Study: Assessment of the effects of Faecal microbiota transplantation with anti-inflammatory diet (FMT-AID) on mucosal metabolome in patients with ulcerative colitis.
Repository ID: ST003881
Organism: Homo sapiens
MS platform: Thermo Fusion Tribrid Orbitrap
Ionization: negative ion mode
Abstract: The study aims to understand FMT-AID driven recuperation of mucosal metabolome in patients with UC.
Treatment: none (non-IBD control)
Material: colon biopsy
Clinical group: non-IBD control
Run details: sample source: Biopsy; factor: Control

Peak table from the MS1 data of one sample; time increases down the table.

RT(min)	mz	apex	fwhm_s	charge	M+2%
0.11	263.852	1.5e4	23	-	-
0.19	201.906	1.5e4	21	-	-
0.19	89.026	1.4e4	17	-	-
0.28	91.005	2.5e4	26	-	-
0.34	259.817	5.4e4	21	-	-
0.34	112.987	1.5e4	19	-	-
0.37	255.822	1.7e5	26	-	-
0.37	384.936	1.9e4	21	-	-
0.37	240.871	1.3e4	17	-	-
0.37	446.907	1.3e4	12	-	-
0.40	105.019	6.5e4	28	-	-
0.40	306.920	1.8e4	21	-	-
0.40	443.866	1.7e4	21	-	-
0.40	254.927	1.3e4	19	-	-
0.42	257.820	1.6e5	26	-	-
0.42	209.834	3.9e4	28	-	-
0.42	122.033	1.5e4	28	-	-
0.45	315.834	5.3e4	17	-	-
0.45	317.831	3.9e4	21	-	-
0.45	213.873	1.7e4	24	-	-
0.48	164.935	2.1e5	7	-	-
0.48	173.926	1.9e5	7	-	-
0.48	129.936	1.7e5	7	-	-
0.48	100.934	1.2e5	7	-	-
0.48	170.833	6.8e4	5	-	-
0.48	168.836	4.8e4	7	-	-
0.48	172.830	3.0e4	9	-	-
0.51	114.989	2.9e5	7	-	-
0.51	264.928	2.2e5	7	-	-
0.51	408.935	1.8e5	7	1	-
0.51	470.906	1.8e5	5	-	-
0.51	304.914	1.8e5	5	-	-
0.51	102.989	1.4e5	7	-	-
0.51	146.961	1.4e5	8	-	-
0.51	158.983	7.6e4	7	-	-
0.51	132.923	7.4e4	7	-	-
0.51	178.949	6.5e4	8	-	-
0.51	202.120	6.3e4	5	-	-
0.51	204.967	4.9e4	7	-	-
0.51	86.994	4.7e4	7	-	-
0.54	424.911	1.5e5	5	-	-
0.54	440.886	8.6e4	5	-	-
0.54	173.007	7.7e4	10	-	-
0.54	476.923	5.6e4	7	-	-
0.56	242.941	2.7e5	7	-	-
0.56	326.903	1.8e5	7	-	-
0.56	142.996	1.5e5	8	-	-
0.59	518.818	3.0e5	7	-	-
0.59	418.883	2.5e5	7	-	-
0.59	213.086	1.2e5	7	-	-
0.59	198.945	9.2e4	7	-	-
0.59	158.972	2.7e4	10	-	-
0.62	145.098	1.2e5	7	-	-
0.62	238.024	7.8e4	5	-	-
0.62	290.038	2.6e4	7	-	-
0.65	275.957	3.0e5	9	-	-
0.68	79.957	3.0e5	5	-	-
0.68	237.092	2.0e5	9	-	-
0.68	239.017	1.5e5	9	-	-
0.68	119.034	1.2e5	7	-	-
0.68	200.018	8.5e4	8	-	-
0.71	124.010	2.8e5	7	-	-
0.71	114.020	2.8e5	10	-	-
0.71	251.990	2.2e5	7	-	-
0.71	146.040	2.1e5	7	-	-
0.71	230.008	1.8e5	12	-	-
0.71	113.024	1.2e5	12	-	-
0.74	279.053	2.7e5	5	-	-
0.74	189.019	2.6e5	7	-	-
0.74	201.023	2.5e5	5	-	-
0.74	103.025	2.3e5	7	-	-
0.74	161.045	2.1e5	9	-	-
0.74	133.012	2.1e5	8	-	-
0.74	279.039	1.9e5	7	-	-
0.74	188.023	1.8e5	8	-	-
0.74	202.025	1.5e5	7	-	-
0.74	173.468	1.2e5	12	-	-
0.74	133.027	1.2e5	7	-	-
0.74	190.998	9.3e4	7	-	-
0.74	143.035	9.1e4	8	-	-
0.74	246.032	8.7e4	7	-	-
0.74	160.028	8.0e4	7	-	-
0.77	157.016	2.6e5	8	-	-
0.77	533.107	2.3e5	7	-	-
0.77	366.153	1.8e5	7	-	-
0.77	339.142	1.5e5	7	-	-
0.77	145.032	1.2e5	7	-	-
0.77	239.078	9.2e4	10	-	-
0.77	159.939	7.9e4	12	-	-
0.77	112.052	7.9e4	8	-	-
0.79	447.064	3.0e5	7	-	-
0.79	247.058	2.4e5	7	-	-
0.79	185.057	1.5e5	8	-	-
0.79	117.000	1.4e5	7	-	-
0.79	229.047	1.3e5	8	-	-
0.79	320.111	1.2e5	7	-	-
0.79	390.093	7.4e4	8	-	-
0.79	272.066	7.1e4	14	-	-
0.82	217.016	2.9e5	8	-	-
0.82	280.036	2.7e5	8	-	-
0.82	149.046	2.5e5	10	-	-
0.82	101.024	2.3e5	21	-	-
0.82	164.957	2.1e5	7	-	-
0.82	166.973	2.1e5	7	-	-
0.82	285.019	1.9e5	14	-	-
0.82	266.005	1.7e5	10	-	-
0.82	243.039	1.1e5	7	-	-
0.82	323.042	1.1e5	7	-	-
0.82	480.113	9.5e4	7	-	-
0.82	219.015	9.1e4	7	-	-
0.82	331.127	8.0e4	9	-	-
0.82	122.966	7.3e4	11	-	-
0.85	139.998	2.8e5	5	-	-
0.85	193.036	2.7e5	10	-	-
0.85	161.063	2.4e5	9	-	-
0.85	105.019	2.2e5	9	-	-
0.85	368.060	2.2e5	8	-	-
0.85	221.985	2.2e5	10	-	-
0.85	685.113	1.9e5	7	-	-
0.85	384.038	1.6e5	10	-	-
0.85	223.046	1.3e5	11	-	-
0.85	301.045	1.2e5	7	-	-
0.85	304.035	9.2e4	12	-	-
0.85	134.047	6.3e4	9	-	-
0.85	219.979	3.7e4	7	-	-
0.85	92.007	3.7e4	11	-	-
0.88	132.868	2.9e5	12	-	-
0.88	336.062	1.9e5	10	-	-
0.88	233.007	1.4e5	7	-	-
0.88	243.010	1.4e5	11	-	-
0.88	699.118	1.4e5	7	-	-
0.88	85.029	1.4e5	20	-	-
0.88	379.084	1.2e5	7	-	-
0.88	582.076	1.1e5	7	-	-
0.88	145.014	9.8e4	25	-	-
0.88	134.866	8.7e4	18	-	-
0.88	254.016	8.2e4	9	-	-
0.88	400.043	8.0e4	12	-	-
0.88	441.070	7.3e4	9	-	-
0.88	205.036	7.2e4	12	-	-
0.88	378.014	5.3e4	7	-	-
0.88	335.967	4.2e4	12	-	-
0.91	111.009	3.0e5	21	-	-
0.91	365.050	3.0e5	11	-	-
0.91	99.009	2.5e5	17	-	-
0.91	163.025	1.6e5	18	-	-
0.91	221.852	1.2e5	7	-	-
0.91	223.849	1.0e5	9	-	-
0.91	258.039	9.7e4	21	-	-
0.91	303.050	9.4e4	11	-	-
0.91	232.903	9.3e4	12	-	-
0.91	364.986	9.0e4	21	-	-
0.91	314.994	8.9e4	14	-	-
0.91	521.972	8.4e4	7	-	-
0.91	296.983	8.3e4	16	-	-
0.91	319.044	8.0e4	40	-	-
0.91	330.880	7.5e4	16	-	-
0.91	342.072	7.3e4	16	-	-
0.91	459.100	7.3e4	11	-	-
0.91	518.138	7.3e4	12	-	-
0.91	170.902	6.8e4	9	-	-
0.91	492.934	5.8e4	16	-	-
0.91	477.111	4.3e4	9	-	-
0.91	152.002	4.0e4	18	-	-
0.91	463.028	3.4e4	11	-	-
0.91	308.956	3.1e4	30	-	-
0.94	344.076	2.1e5	18	-	-
0.94	427.055	1.8e5	20	1	-
0.94	409.044	1.6e5	18	-	-
0.94	500.127	1.6e5	14	-	-
0.94	361.019	1.4e5	27	-	-
0.94	421.040	1.1e5	28	-	-
0.94	398.887	9.9e4	18	-	-
0.94	197.801	6.6e4	18	-	-
0.94	462.963	6.5e4	27	-	-
0.94	346.074	6.5e4	18	-	-
0.94	187.109	6.0e4	9	-	-
0.94	220.943	5.8e4	16	-	-
0.94	210.983	5.2e4	7	-	-
0.94	428.857	5.2e4	21	-	-
0.94	291.013	5.0e4	25	-	-
0.94	112.988	4.8e4	12	-	-
0.94	317.883	4.5e4	11	-	-
0.94	560.940	4.4e4	12	-	-
0.94	177.041	4.0e4	12	-	-
0.94	408.048	3.9e4	14	-	-
0.94	415.074	3.7e4	7	-	-
0.94	231.016	3.0e4	12	-	-
0.97	568.130	2.6e5	18	1	-
0.97	116.072	2.6e5	9	-	-
0.97	304.116	1.8e5	11	-	-
0.97	245.007	1.4e5	14	-	-
0.97	208.986	1.3e5	12	-	-
0.97	439.051	1.1e5	25	-	-
0.97	379.029	1.1e5	28	-	-
0.97	288.988	9.8e4	18	-	-
0.97	402.093	9.3e4	7	-	-
0.97	272.055	7.2e4	20	-	-
0.97	252.906	7.0e4	32	-	-
0.97	254.992	7.0e4	9	-	-
